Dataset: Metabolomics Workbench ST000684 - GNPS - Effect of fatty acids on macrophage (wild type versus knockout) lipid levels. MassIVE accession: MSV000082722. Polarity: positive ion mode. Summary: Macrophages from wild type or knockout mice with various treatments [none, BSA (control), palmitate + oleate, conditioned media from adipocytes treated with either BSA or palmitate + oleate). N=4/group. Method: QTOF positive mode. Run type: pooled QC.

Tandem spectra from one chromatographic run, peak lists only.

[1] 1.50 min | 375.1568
375.1573 (100), 173.0558 (50), 157.0997 (45), 225.0864 (28), 142.0779 (25), 358.3030 (14), 141.0677 (9), 326.2653 (8), 294.2101 (7), 97.0757 (6), 326.2443 (6), 59.0624 (5), 129.0703 (4), 88.1104 (4), 274.1725 (3), 329.2377 (3), 315.1750 (3), 308.2625 (3), 347.2180 (2), 133.0649 (2), 294.2253 (2), 274.1562 (2), 256.9655 (2), 109.0962 (2), 150.1389 (1)

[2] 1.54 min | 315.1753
117.0700 (100), 315.1722 (64), 298.2439 (27), 115.0533 (16), 280.2283 (13), 91.0527 (13), 59.0646 (7), 298.2866 (5), 88.1122 (4), 214.1087 (4), 256.2256 (3), 256.2512 (3), 149.0221 (3), 72.0848 (3), 256.9577 (2), 228.1951 (2), 223.2001 (2), 118.0480 (2)

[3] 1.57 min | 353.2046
293.1794 (100), 353.2081 (16), 335.3008 (8), 203.1430 (5), 311.1979 (4), 293.2363 (4), 336.3165 (4), 335.2457 (4), 311.1740 (3), 227.1300 (3), 74.0976 (3), 127.0866 (3), 185.1343 (3)

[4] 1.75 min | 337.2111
59.0625 (100), 337.2129 (75), 151.0951 (19), 320.2858 (10), 152.0983 (7), 279.0839 (4), 216.9462 (2), 133.0854 (2), 89.0596 (2), 90.0642 (2)

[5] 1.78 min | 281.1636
151.0282 (100), 150.0264 (79), 149.0228 (57), 207.0912 (18), 206.0880 (8), 123.0332 (4), 121.0278 (4), 205.0880 (3), 122.0313 (3), 263.2279 (2)

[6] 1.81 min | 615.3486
416.2574 (100), 415.2542 (79), 615.3430 (33), 133.0854 (27), 598.4579 (21), 177.1114 (15), 89.0601 (13), 134.0884 (10), 178.1156 (7), 372.2273 (6), 221.1366 (6), 613.5260 (4), 222.1403 (3)

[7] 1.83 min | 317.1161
317.1186 (100), 256.9653 (43), 268.2399 (30), 300.2535 (9), 196.9210 (9), 258.2288 (8), 59.0620 (8), 300.2633 (8), 299.2150 (8), 282.2432 (7), 194.2012 (5), 57.0734 (4), 211.0961 (4), 299.2439 (3), 236.1772 (3), 98.9753 (2)

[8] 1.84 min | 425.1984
425.1997 (100), 408.3391 (27), 239.1454 (11), 240.1534 (8), 133.0844 (4), 408.2452 (3), 89.0591 (3), 177.1178 (3), 407.3292 (3), 343.1984 (2), 407.3470 (2), 365.1791 (2), 408.2735 (2), 59.0628 (2), 134.0874 (2), 393.2770 (2), 384.1346 (1), 375.3307 (1), 257.2442 (1), 375.3102 (1), 366.1683 (1), 205.1657 (1), 127.1562 (1), 383.1780 (1), 322.3255 (1), 121.0660 (1)

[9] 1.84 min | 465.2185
235.1477 (100), 331.1453 (51), 220.1236 (31), 237.1630 (20), 259.0123 (19), 313.1341 (15), 281.1066 (12), 213.0527 (11), 223.1499 (11), 197.0745 (9), 225.0694 (7), 119.0877 (5), 165.0487 (5), 131.0849 (4), 299.1235 (4), 195.0463 (3), 343.1896 (3), 433.3414 (3), 193.0998 (3), 409.1167 (2), 236.1523 (2), 147.0191 (2), 293.2037 (2), 345.1983 (2), 167.0543 (2), 149.0486 (2), 222.1368 (2)

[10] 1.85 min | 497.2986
441.1742 (100), 59.0615 (10), 456.3246 (10), 437.1748 (7), 480.2710 (7), 235.0141 (6), 456.2921 (6), 184.0718 (5), 437.3607 (5), 480.4851 (4), 253.0284 (4), 104.1109 (4), 119.0899 (3), 479.3303 (3), 185.0706 (2), 479.3535 (2), 441.1338 (2), 437.3091 (2), 226.9550 (2)

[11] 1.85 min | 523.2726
523.2672 (100), 59.0626 (16), 184.0707 (11), 436.1806 (3), 505.3545 (3), 185.0747 (3), 505.3254 (3), 463.3053 (2), 104.1070 (2), 258.1188 (1), 467.1843 (1), 343.1857 (1), 488.1308 (1), 229.0022 (1), 521.6459 (1), 166.0583 (1), 488.1161 (1), 340.2865 (1), 435.1659 (1), 419.1836 (1), 235.1437 (1), 86.0961 (1)

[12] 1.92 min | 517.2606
517.2618 (100), 458.2889 (67), 119.0841 (18), 500.3679 (17), 414.2616 (13), 328.3001 (8), 104.1067 (7), 59.0647 (5), 476.1896 (5), 457.2943 (5), 413.2704 (5), 464.3515 (4), 461.1552 (4), 203.1800 (4), 239.1386 (4), 327.2844 (3), 499.3234 (3), 457.3237 (3), 414.2473 (2), 369.1926 (2), 334.3091 (2), 164.9544 (2), 72.0557 (2)

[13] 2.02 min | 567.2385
567.2379 (100), 59.0618 (13), 526.2535 (3), 526.2366 (3), 466.1932 (2), 507.1063 (2), 509.3686 (2), 507.2517 (1), 526.2134 (1), 509.1998 (1), 482.2487 (1), 104.1007 (1), 550.1918 (1), 509.3925 (1), 482.2646 (1), 421.2070 (1)

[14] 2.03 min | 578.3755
533.2782 (100), 519.3057 (81), 119.0846 (38), 533.3037 (36), 88.1111 (25), 522.3488 (22), 120.0890 (18), 399.2080 (16), 398.2035 (12), 134.0687 (11), 300.2927 (11), 279.1594 (10), 532.2714 (9), 263.1211 (9), 264.1359 (9), 282.2787 (8), 449.1438 (7), 184.0805 (6), 309.1447 (6), 437.3389 (5), 104.1094 (5), 398.2190 (5), 215.0923 (5), 133.0614 (4), 265.1333 (4), 149.0207 (4), 135.0828 (4), 532.2918 (4)

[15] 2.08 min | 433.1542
433.1540 (100), 377.0908 (19), 321.0275 (10), 335.1804 (9), 223.0494 (7), 279.1130 (6), 271.2042 (5), 147.1163 (4), 244.9966 (4), 416.2122 (4), 215.1415 (3), 243.1743 (2), 373.2309 (1), 147.0198 (1), 213.1612 (1), 57.0732 (1), 159.0777 (1), 119.0871 (1), 281.1293 (1), 163.0131 (1), 326.7088 (1), 197.1346 (1), 318.1946 (1), 193.0429 (1), 282.1487 (1), 205.0419 (1), 416.3434 (1), 83.0502 (1), 226.9859 (1)

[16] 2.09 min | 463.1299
281.0505 (100), 223.0623 (62), 297.0784 (50), 207.0335 (41), 355.0718 (38), 371.0936 (23), 266.9952 (19), 445.1289 (16), 341.0202 (11), 265.0217 (10), 371.1128 (10), 429.0949 (8), 149.0479 (6), 301.1344 (6), 371.1237 (5), 297.0991 (4), 446.3015 (4), 267.0138 (4), 59.0647 (4), 324.9867 (3), 102.1246 (3), 225.0435 (3), 359.0033 (3), 73.0482 (2), 265.0413 (2), 60.0612 (2)

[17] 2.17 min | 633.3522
573.4162 (100), 573.3536 (13), 102.1278 (11), 355.2852 (8), 377.1944 (6), 103.0866 (5), 377.1271 (4), 551.4393 (3), 531.2799 (3), 101.1073 (3), 573.3234 (3), 103.1309 (2), 261.0406 (2), 616.1821 (2), 631.4553 (2)

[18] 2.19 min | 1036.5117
531.2729 (100), 1036.5082 (63), 548.3010 (48), 397.1926 (10), 119.0854 (5), 780.3563 (5), 411.1881 (5), 976.5052 (3), 589.3286 (3), 307.1244 (3), 532.2728 (3), 974.4573 (2), 235.1508 (2)

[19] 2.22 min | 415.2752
295.1949 (100), 415.2797 (20), 355.2180 (20), 119.0852 (3), 397.3105 (3)

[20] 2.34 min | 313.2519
149.0230 (100), 91.0554 (73), 205.0849 (32), 295.1973 (9), 239.0711 (5), 121.0270 (3), 295.2444 (3), 281.2508 (2), 65.0413 (2)

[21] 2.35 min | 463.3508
463.3499 (100), 403.2164 (36), 59.0621 (24), 301.1410 (10), 428.3138 (4), 286.2481 (4), 342.0193 (4), 445.3451 (3), 223.0618 (3), 446.2822 (3), 355.0735 (3), 430.0944 (3), 371.1035 (3), 428.2827 (2), 362.2415 (2), 419.1682 (2), 403.3235 (2), 446.3427 (2), 403.1658 (1), 281.0517 (1), 296.1928 (1), 445.3211 (1), 445.3858 (1), 428.3362 (1), 380.1936 (1), 380.2211 (1), 185.1611 (1), 325.2784 (1), 177.0905 (1), 280.2300 (1), 185.0799 (1), 153.0535 (1), 149.0465 (1), 148.0677 (1)

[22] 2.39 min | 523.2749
523.2728 (100), 403.2131 (50), 59.0631 (13), 463.2950 (6), 463.2196 (5), 463.3196 (5), 463.1341 (4), 235.1422 (3), 365.2674 (3), 463.2493 (2), 521.6763 (2), 506.3601 (2), 428.2932 (2), 331.1476 (2), 491.3674 (1), 463.2616 (1), 104.1117 (1), 184.0659 (1), 421.1935 (1), 463.1592 (1), 331.1320 (1), 223.1483 (1), 211.0903 (1), 327.2076 (1), 506.3875 (1), 505.4266 (1), 479.2374 (1)

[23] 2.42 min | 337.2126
59.0630 (100), 337.2144 (92), 279.0881 (4), 320.2840 (3), 201.0559 (3), 296.2789 (2), 319.2542 (2), 319.2823 (2)

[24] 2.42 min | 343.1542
302.1429 (100), 301.1385 (27), 325.2728 (18), 163.0753 (18), 326.3151 (18), 325.3070 (9), 326.2773 (8), 105.0354 (6), 325.2266 (6), 285.1612 (5), 59.0619 (5), 283.2622 (4), 327.0860 (3), 284.2669 (3), 195.0856 (3), 308.2854 (2), 283.2743 (2), 251.2345 (2), 233.2227 (2)

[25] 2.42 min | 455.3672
455.3709 (100), 336.1849 (51), 59.0613 (47), 437.3107 (40), 395.2356 (38), 321.2054 (23), 414.2726 (19), 438.4094 (13), 397.2998 (13), 397.3336 (13), 250.0805 (13), 335.1898 (12), 281.0610 (11), 438.3784 (10), 395.1183 (10), 405.3383 (6), 177.1389 (6), 241.1444 (5)

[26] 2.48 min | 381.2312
321.2109 (100), 381.2339 (12), 289.2527 (2), 322.2126 (2)

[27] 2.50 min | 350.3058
350.3033 (100), 315.2785 (20), 333.2916 (16), 241.2396 (4), 151.0953 (4), 313.2730 (2), 135.1123 (2), 239.2291 (1), 71.0903 (1), 333.3242 (1), 332.2784 (1), 57.0721 (1), 240.2602 (1), 239.2430 (1), 297.9212 (1), 85.1031 (1), 96.0872 (1), 333.2529 (1), 332.9953 (1), 315.2379 (1), 314.2763 (1), 121.1013 (1), 259.2550 (1), 257.2482 (1), 137.1311 (1), 133.1006 (1), 84.0863 (1), 227.1751 (1)

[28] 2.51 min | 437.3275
437.3240 (100), 336.1819 (21), 377.1272 (10), 377.2133 (5), 377.3097 (4), 377.2408 (4), 261.0475 (3), 419.3467 (2), 301.2198 (2), 420.3273 (1), 169.0262 (1), 396.2073 (1), 217.0565 (1), 419.3773 (1), 396.1073 (1), 371.2196 (1), 59.0644 (1)

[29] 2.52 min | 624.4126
59.0647 (100), 589.4366 (65), 293.1541 (61), 589.2625 (54), 504.2858 (45), 259.0011 (32), 581.3330 (32), 566.4249 (32), 529.3689 (31), 483.3909 (30), 439.3408 (28), 606.3580 (22), 201.1274 (19), 589.4698 (11), 251.1426 (7)

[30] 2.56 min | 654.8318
638.3082 (100), 637.3051 (48), 582.2466 (32), 581.2427 (29), 525.1801 (10), 526.1844 (9), 393.0857 (4), 337.0244 (3), 469.1182 (2)

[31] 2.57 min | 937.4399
659.2889 (100), 937.4409 (92), 301.1411 (38), 637.3121 (4), 638.3042 (3), 583.3788 (2)

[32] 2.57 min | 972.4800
637.3061 (100), 654.3329 (31), 972.4850 (21), 638.3103 (20), 581.2424 (16), 655.3376 (6), 582.2451 (2), 525.1796 (2)

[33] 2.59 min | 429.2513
429.2515 (100), 295.1953 (98), 369.2324 (11), 309.2149 (7), 339.2237 (3), 313.2033 (2), 351.2227 (2)

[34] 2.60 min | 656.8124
639.3092 (100), 640.3117 (95), 637.3015 (78), 583.2452 (47), 581.2392 (31), 584.2468 (28), 656.8085 (24), 582.2443 (12), 638.3087 (11), 527.1886 (11), 654.3276 (10), 525.1803 (7), 526.1851 (5), 528.1844 (5), 393.0860 (3), 337.0234 (3), 395.0954 (2), 338.0258 (2)

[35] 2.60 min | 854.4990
637.3053 (100), 654.3320 (37), 638.3046 (17), 581.2404 (12), 655.3370 (5), 654.8362 (3), 854.4973 (3), 525.1830 (2)

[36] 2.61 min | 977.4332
659.2875 (100), 977.4339 (70), 660.2855 (19)

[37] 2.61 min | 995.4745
659.2875 (100), 695.3621 (64), 995.4711 (29), 660.2979 (15), 696.3606 (15), 638.3087 (10), 637.3066 (5), 358.3595 (4), 683.3624 (4), 359.3605 (4), 359.1621 (4), 660.2725 (4), 696.4051 (3), 655.3392 (3), 358.3768 (2), 639.3091 (2), 59.0633 (2), 357.3543 (2), 935.4686 (2), 935.5463 (2)

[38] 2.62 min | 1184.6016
531.2729 (100), 1184.5968 (46), 548.3000 (13), 637.3077 (6), 397.2025 (5), 411.1836 (3), 654.3295 (3), 119.0851 (3)

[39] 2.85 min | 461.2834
379.2819 (100), 461.2836 (53), 401.2610 (12), 104.9914 (6), 426.3474 (3), 59.0632 (2), 387.1973 (2), 327.2183 (2)

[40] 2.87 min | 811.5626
811.5582 (100), 455.2660 (64), 321.2104 (27), 395.2448 (17), 751.5578 (10), 659.4874 (9), 751.5305 (7), 677.5064 (2), 753.5072 (2), 626.5173 (2), 719.5335 (2), 413.2596 (1), 377.2383 (1)
